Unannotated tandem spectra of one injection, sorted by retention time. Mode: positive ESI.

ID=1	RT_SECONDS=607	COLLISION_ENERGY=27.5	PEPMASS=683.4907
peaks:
[86.9729, 30%] [91.9489, 100%] [91.9594, 35%] [205.8622, 41%] [225.7881, 41%] [317.1366, 40%] [341.1147, 49%]

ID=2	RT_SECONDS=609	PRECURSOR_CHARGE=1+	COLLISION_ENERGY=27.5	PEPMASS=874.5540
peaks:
[73.0801, 3%] [86.0966, 28%] [91.9480, 4%] [91.9541, 9%] [146.9822, 61%] [183.1748, 3%] [221.2571, 3%] [378.7671, 3%]
[501.6556, 3%] [508.9244, 4%] [601.5241, 9%] [623.4071, 6%] [623.5032, 100%] [708.5118, 3%] [747.4935, 36%] [757.5109, 4%]
[806.5676, 18%]

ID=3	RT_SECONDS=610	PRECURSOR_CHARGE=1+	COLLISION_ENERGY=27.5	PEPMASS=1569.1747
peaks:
[111.1587, 6%] [121.2024, 5%] [146.9815, 6%] [154.0708, 5%] [184.0739, 100%] [248.6064, 8%] [263.4468, 8%] [281.2784, 8%]
[358.9256, 8%] [623.5054, 10%] [628.3054, 9%]

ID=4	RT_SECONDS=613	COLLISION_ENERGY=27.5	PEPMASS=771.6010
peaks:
[61.0002, 2%] [86.0966, 3%] [91.9524, 5%] [184.0739, 100%] [185.0776, 27%] [186.0785, 19%] [286.2609, 2%] [412.2192, 2%]
[556.3352, 2%] [739.1743, 2%]

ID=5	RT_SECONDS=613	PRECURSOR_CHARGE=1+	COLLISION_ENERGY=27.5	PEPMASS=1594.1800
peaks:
[116.0317, 3%] [123.5105, 3%] [124.9994, 3%] [125.6356, 3%] [154.5461, 4%] [156.6964, 4%] [184.0740, 100%] [245.1650, 4%]
[350.8049, 6%] [372.0293, 6%] [491.4120, 5%] [499.4955, 5%] [734.5739, 5%] [953.4359, 6%]

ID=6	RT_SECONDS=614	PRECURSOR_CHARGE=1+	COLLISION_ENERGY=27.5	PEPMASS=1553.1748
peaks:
[182.5307, 6%] [184.0737, 100%] [185.0768, 8%] [220.1931, 6%] [398.7158, 7%] [732.7626, 9%] [762.1443, 9%] [1332.6146, 10%]
[1368.9624, 9%]

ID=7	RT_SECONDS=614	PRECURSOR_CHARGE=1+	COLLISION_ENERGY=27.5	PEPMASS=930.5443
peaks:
[86.0964, 28%] [91.9506, 60%] [146.9824, 100%] [281.0152, 23%] [398.0307, 30%] [543.6026, 26%] [597.2253, 29%] [611.4975, 63%]
[617.0892, 27%] [672.0533, 28%] [735.4926, 57%]

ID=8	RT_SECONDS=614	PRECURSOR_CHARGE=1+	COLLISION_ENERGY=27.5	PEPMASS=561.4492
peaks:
[54.9489, 15%] [68.0295, 15%] [85.1014, 23%] [91.9493, 25%] [91.9544, 33%] [291.1601, 73%] [309.1703, 36%] [346.6599, 16%]
[445.5427, 18%] [561.4551, 100%]

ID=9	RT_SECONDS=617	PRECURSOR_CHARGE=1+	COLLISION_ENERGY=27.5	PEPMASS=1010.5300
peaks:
[86.0966, 20%] [91.9493, 37%] [146.9822, 49%] [236.8490, 11%] [295.3289, 11%] [448.6992, 11%] [623.5026, 100%] [747.4927, 32%]
[806.5657, 42%]

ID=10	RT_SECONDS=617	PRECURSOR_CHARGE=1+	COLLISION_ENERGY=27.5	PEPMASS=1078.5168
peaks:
[86.0969, 24%] [91.9508, 100%] [91.9557, 22%] [146.9819, 49%] [258.1656, 21%] [278.3002, 23%] [623.5006, 91%] [747.4882, 46%]
[805.5912, 27%] [806.5677, 63%]

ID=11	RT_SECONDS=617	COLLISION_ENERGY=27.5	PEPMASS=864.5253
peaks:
[86.0968, 63%] [88.8929, 17%] [90.0117, 21%] [91.9509, 87%] [146.9821, 95%] [149.8330, 21%] [167.9455, 20%] [170.9329, 21%]
[184.0737, 43%] [351.0539, 23%] [623.5049, 100%] [695.8889, 20%] [747.4951, 42%] [853.3516, 23%]

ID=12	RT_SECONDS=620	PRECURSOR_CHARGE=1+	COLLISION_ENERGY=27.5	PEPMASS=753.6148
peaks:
[86.0967, 5%] [146.9826, 2%] [184.0740, 100%] [570.5241, 5%] [694.5130, 1%]

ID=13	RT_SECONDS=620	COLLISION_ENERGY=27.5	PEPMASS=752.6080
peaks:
[86.0968, 3%] [91.9486, 8%] [91.9549, 5%] [184.0740, 100%]

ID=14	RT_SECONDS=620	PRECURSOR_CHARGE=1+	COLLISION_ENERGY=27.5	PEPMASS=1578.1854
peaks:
[118.8959, 5%] [138.7836, 6%] [146.9822, 13%] [150.4776, 6%] [151.1015, 6%] [184.0738, 100%] [290.4568, 7%] [318.1161, 8%]
[318.4198, 8%] [353.0464, 8%] [393.0234, 8%] [673.5254, 10%] [864.2171, 10%] [990.3606, 9%] [1449.7048, 13%]

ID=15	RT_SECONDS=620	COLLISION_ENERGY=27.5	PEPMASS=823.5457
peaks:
[86.0966, 8%] [91.9497, 9%] [162.9565, 9%] [184.0739, 100%] [185.0775, 12%] [311.0836, 2%] [311.1208, 2%] [397.2378, 3%]
[795.3643, 3%]

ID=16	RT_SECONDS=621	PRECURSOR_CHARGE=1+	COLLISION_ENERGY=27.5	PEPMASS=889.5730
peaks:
[86.0972, 30%] [88.8844, 23%] [91.9512, 100%] [103.8557, 25%] [146.9824, 37%] [169.1409, 27%] [452.8642, 28%] [489.5352, 27%]
[614.7983, 30%] [624.5042, 32%] [832.8053, 25%]

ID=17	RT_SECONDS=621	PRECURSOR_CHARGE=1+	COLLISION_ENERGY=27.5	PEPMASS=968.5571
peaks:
[86.0970, 37%] [91.9504, 100%] [128.0116, 17%] [146.9826, 36%] [385.0595, 21%] [425.7283, 20%] [558.2502, 25%] [592.8441, 21%]
[649.5150, 53%] [673.5189, 33%] [773.5056, 21%]

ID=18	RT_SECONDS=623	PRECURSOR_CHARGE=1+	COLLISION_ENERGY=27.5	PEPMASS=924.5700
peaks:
[71.0734, 2%] [71.0859, 1%] [79.0548, 1%] [85.1017, 2%] [86.0967, 28%] [91.9522, 4%] [95.0857, 2%] [119.0866, 1%]
[146.9822, 40%] [188.0081, 1%] [219.1482, 1%] [469.2716, 1%] [502.3078, 1%] [513.2403, 4%] [651.5383, 10%] [673.5190, 100%]
[673.6123, 1%] [797.3731, 1%] [797.5122, 29%] [856.5866, 13%]

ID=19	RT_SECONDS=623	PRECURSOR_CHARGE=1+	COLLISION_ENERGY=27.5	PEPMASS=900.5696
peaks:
[86.0966, 28%] [91.9535, 28%] [146.9822, 44%] [332.6780, 4%] [339.2900, 8%] [627.5377, 8%] [649.5193, 100%] [773.5110, 27%]
[832.5821, 19%]

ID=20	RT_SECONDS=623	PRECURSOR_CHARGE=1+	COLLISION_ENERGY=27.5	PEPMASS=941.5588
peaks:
[86.0968, 27%] [91.9485, 18%] [139.1704, 7%] [146.9822, 34%] [189.0217, 7%] [328.2328, 8%] [400.6806, 8%] [651.5400, 15%]
[673.5200, 100%] [797.5095, 23%] [856.5845, 18%]

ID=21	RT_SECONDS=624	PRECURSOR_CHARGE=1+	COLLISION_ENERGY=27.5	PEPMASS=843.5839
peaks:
[59.0802, 33%] [86.0967, 86%] [91.9495, 99%] [91.9548, 43%] [146.9824, 100%] [184.0740, 69%] [315.8673, 37%] [330.9698, 33%]
[365.1231, 45%] [592.5273, 76%] [716.5229, 52%] [751.9840, 42%]

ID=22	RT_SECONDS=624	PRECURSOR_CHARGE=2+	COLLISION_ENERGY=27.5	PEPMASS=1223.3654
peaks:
[172.3575, 6%] [184.7135, 6%] [271.6992, 7%] [573.4865, 18%] [623.5009, 18%] [649.5327, 8%] [651.5307, 9%] [673.5193, 100%]
[674.5245, 26%] [697.4782, 15%] [747.4949, 12%] [756.5543, 18%] [797.5140, 48%] [798.5163, 15%] [806.5707, 13%] [808.5706, 10%]
[856.5809, 45%] [857.5928, 15%] [1392.2379, 11%] [1789.8160, 10%]

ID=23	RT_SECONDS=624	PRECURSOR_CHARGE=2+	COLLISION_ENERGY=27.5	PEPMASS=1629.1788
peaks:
[223.6824, 21%] [329.1488, 22%] [366.3473, 21%] [380.2827, 19%] [673.5221, 100%] [674.5215, 47%] [794.5746, 37%] [797.5138, 57%]
[856.5862, 48%] [1041.8555, 29%] [1093.1908, 29%] [2836.6489, 34%]

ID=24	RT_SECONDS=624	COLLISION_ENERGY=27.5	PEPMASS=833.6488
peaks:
[81.0700, 1%] [86.0967, 18%] [87.1001, 1%] [91.9529, 4%] [95.0857, 1%] [125.0004, 2%] [146.9822, 31%] [147.9860, 2%]
[184.0739, 100%] [310.3371, 1%] [339.2905, 2%] [340.2939, 2%] [628.5380, 4%] [636.8441, 1%] [649.5149, 3%] [650.5222, 31%]
[774.5201, 4%]

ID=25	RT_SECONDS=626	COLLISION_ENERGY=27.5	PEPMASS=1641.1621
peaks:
[121.1578, 8%] [125.6942, 8%] [146.9818, 53%] [180.0294, 9%] [206.9601, 10%] [325.3753, 12%] [346.2919, 14%] [350.4290, 13%]
[623.5020, 67%] [624.5098, 32%] [673.5201, 100%] [674.5248, 59%] [797.5206, 39%] [798.5187, 35%] [806.5818, 22%] [856.5836, 27%]
[857.5902, 27%]

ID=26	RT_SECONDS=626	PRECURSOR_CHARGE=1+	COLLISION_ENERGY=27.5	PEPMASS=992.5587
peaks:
[68.9824, 6%] [86.0967, 24%] [90.9368, 6%] [91.9498, 18%] [91.9549, 8%] [126.9694, 7%] [146.9823, 39%] [158.9080, 7%]
[259.7892, 8%] [631.1883, 9%] [651.5292, 13%] [673.5188, 100%] [703.2455, 9%] [762.4441, 8%] [797.5127, 40%] [856.5775, 24%]

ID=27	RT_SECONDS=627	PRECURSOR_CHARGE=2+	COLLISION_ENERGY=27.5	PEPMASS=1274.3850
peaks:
[193.4792, 9%] [218.7337, 10%] [258.1732, 11%] [544.5024, 13%] [673.5184, 100%] [674.5233, 60%] [756.5627, 15%] [782.5840, 15%]
[797.5173, 65%] [798.5110, 34%] [856.5852, 56%] [857.5903, 40%] [1229.0402, 19%]

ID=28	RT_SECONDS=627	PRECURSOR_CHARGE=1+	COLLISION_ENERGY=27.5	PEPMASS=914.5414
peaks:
[86.0966, 16%] [91.9482, 24%] [91.9541, 34%] [146.9823, 48%] [160.1648, 10%] [673.5226, 100%] [779.2687, 14%] [797.5067, 24%]

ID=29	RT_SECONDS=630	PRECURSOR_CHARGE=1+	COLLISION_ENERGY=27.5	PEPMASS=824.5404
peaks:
[86.0968, 30%] [91.9534, 9%] [144.8232, 3%] [146.9823, 100%] [184.0738, 45%] [185.0780, 5%] [239.2377, 3%] [365.1072, 3%]
[399.6990, 3%] [441.2388, 5%] [551.5049, 29%] [573.4872, 50%] [697.4800, 30%] [712.3879, 4%] [756.5535, 25%]

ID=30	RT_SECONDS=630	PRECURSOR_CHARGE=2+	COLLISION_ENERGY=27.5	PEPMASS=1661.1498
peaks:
[241.0774, 45%] [243.2637, 52%] [436.6880, 59%] [579.5983, 70%] [597.5967, 65%] [599.5124, 72%] [659.2393, 73%] [673.5170, 98%]
[723.5038, 80%] [782.5707, 91%] [797.5081, 100%] [798.5165, 84%] [1997.1134, 92%] [2162.0654, 98%]

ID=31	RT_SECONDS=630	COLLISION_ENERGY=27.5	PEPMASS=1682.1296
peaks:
[143.5310, 16%] [146.5806, 15%] [146.9822, 84%] [153.5679, 15%] [170.2256, 17%] [178.2656, 19%] [205.5817, 19%] [211.1755, 17%]
[218.7029, 18%] [253.6148, 20%] [266.2968, 18%] [282.1436, 21%] [403.2629, 21%] [483.8962, 23%] [550.1566, 23%] [599.5078, 33%]
[673.5231, 100%] [676.8776, 27%] [797.5126, 37%] [871.0583, 31%] [966.5245, 27%] [1445.2371, 38%]

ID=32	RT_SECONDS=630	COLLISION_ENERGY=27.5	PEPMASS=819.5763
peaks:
[72.9586, 9%] [91.9506, 68%] [184.0738, 100%] [631.8759, 15%]

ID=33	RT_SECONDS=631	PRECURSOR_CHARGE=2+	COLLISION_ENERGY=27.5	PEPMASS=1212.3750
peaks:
[254.8547, 39%] [279.7013, 40%] [378.5186, 39%] [387.9211, 34%] [416.4341, 41%] [554.6742, 43%] [599.4996, 79%] [673.5223, 73%]
[723.4973, 100%] [747.4960, 45%] [782.5729, 100%] [856.5878, 68%] [923.1987, 44%] [1026.8707, 44%] [1058.3865, 38%] [1534.4292, 42%]
[1801.1398, 49%] [2303.5559, 58%]

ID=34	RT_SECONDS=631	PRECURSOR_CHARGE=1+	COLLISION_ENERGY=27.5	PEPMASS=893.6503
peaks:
[70.0137, 18%] [89.0600, 20%] [91.9508, 100%] [103.1044, 20%] [146.9825, 59%] [184.0747, 32%] [554.6136, 22%] [603.5205, 25%]
[631.8271, 23%]

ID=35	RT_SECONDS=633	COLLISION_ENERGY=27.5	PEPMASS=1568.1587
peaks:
[111.6921, 2%] [126.2990, 3%] [146.9822, 62%] [184.0739, 100%] [198.0893, 8%] [234.6169, 4%] [276.1943, 4%] [328.8207, 4%]
[369.5392, 4%] [573.5038, 4%] [577.5179, 25%] [578.5262, 5%] [599.5038, 59%] [600.5066, 11%] [603.5419, 9%] [625.5148, 25%]
[649.5202, 15%] [723.4908, 25%] [724.4948, 9%] [749.5129, 12%] [756.5770, 5%] [757.5679, 7%] [782.5654, 30%] [783.5699, 11%]
[808.5911, 11%] [1303.0245, 6%]

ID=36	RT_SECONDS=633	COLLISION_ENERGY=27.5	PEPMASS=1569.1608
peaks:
[108.8340, 2%] [122.2586, 2%] [124.9998, 6%] [144.5132, 2%] [146.9823, 40%] [160.3710, 2%] [169.1698, 3%] [184.0738, 100%]
[185.0775, 5%] [192.5079, 3%] [198.0895, 9%] [254.9106, 3%] [293.1765, 4%] [577.5212, 12%] [599.5012, 28%] [600.5020, 18%]
[625.5218, 15%] [626.5234, 8%] [649.5163, 6%] [673.5181, 6%] [723.5028, 13%] [724.4962, 10%] [749.5145, 5%] [750.5168, 7%]
[782.5709, 15%] [783.5743, 15%] [808.5834, 9%] [809.5931, 8%] [841.0809, 4%]

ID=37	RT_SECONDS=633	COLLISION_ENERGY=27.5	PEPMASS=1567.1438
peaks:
[117.3108, 7%] [124.4133, 9%] [146.9823, 100%] [163.0142, 9%] [184.0739, 42%] [198.0892, 20%] [221.9043, 10%] [254.7251, 12%]
[262.5844, 10%] [266.5125, 12%] [272.6718, 11%] [315.7849, 11%] [333.7453, 11%] [347.1700, 13%] [487.3661, 13%] [573.4874, 21%]
[577.5291, 33%] [599.5023, 78%] [600.5081, 22%] [601.5231, 17%] [623.5065, 21%] [624.5071, 34%] [673.5279, 23%] [723.4965, 59%]
[724.5031, 21%] [782.5689, 58%] [783.5765, 29%] [806.5830, 18%] [874.3546, 16%] [1234.5220, 16%] [1251.8077, 17%] [1296.3304, 17%]

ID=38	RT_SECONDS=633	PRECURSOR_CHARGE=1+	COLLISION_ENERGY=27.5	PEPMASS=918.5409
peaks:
[86.0967, 40%] [91.9516, 47%] [146.9822, 100%] [205.2419, 13%] [467.2535, 10%] [577.5140, 24%] [599.5041, 79%] [611.1656, 12%]
[670.9482, 11%] [706.7708, 13%] [723.4872, 37%] [762.8448, 13%] [782.5662, 25%]

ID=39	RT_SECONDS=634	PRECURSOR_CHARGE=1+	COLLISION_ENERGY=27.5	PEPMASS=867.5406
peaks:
[86.0966, 35%] [91.9504, 100%] [146.9823, 87%] [151.1448, 12%] [277.7984, 12%] [474.6530, 16%] [507.3222, 14%] [577.5169, 17%]
[599.5067, 64%] [723.4913, 32%] [782.5630, 32%] [804.2966, 17%]

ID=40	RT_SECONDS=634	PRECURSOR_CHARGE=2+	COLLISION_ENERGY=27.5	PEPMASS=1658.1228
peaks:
[244.9143, 17%] [599.5053, 39%] [626.9271, 28%] [642.1970, 25%] [654.2967, 30%] [723.5026, 34%] [782.5786, 100%] [910.7633, 34%]
[1019.4550, 27%]

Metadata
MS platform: Thermo Q Exactive Orbitrap
Study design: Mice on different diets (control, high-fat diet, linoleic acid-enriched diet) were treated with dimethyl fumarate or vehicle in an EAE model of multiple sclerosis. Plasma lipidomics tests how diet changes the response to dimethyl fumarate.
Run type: pooled QC
This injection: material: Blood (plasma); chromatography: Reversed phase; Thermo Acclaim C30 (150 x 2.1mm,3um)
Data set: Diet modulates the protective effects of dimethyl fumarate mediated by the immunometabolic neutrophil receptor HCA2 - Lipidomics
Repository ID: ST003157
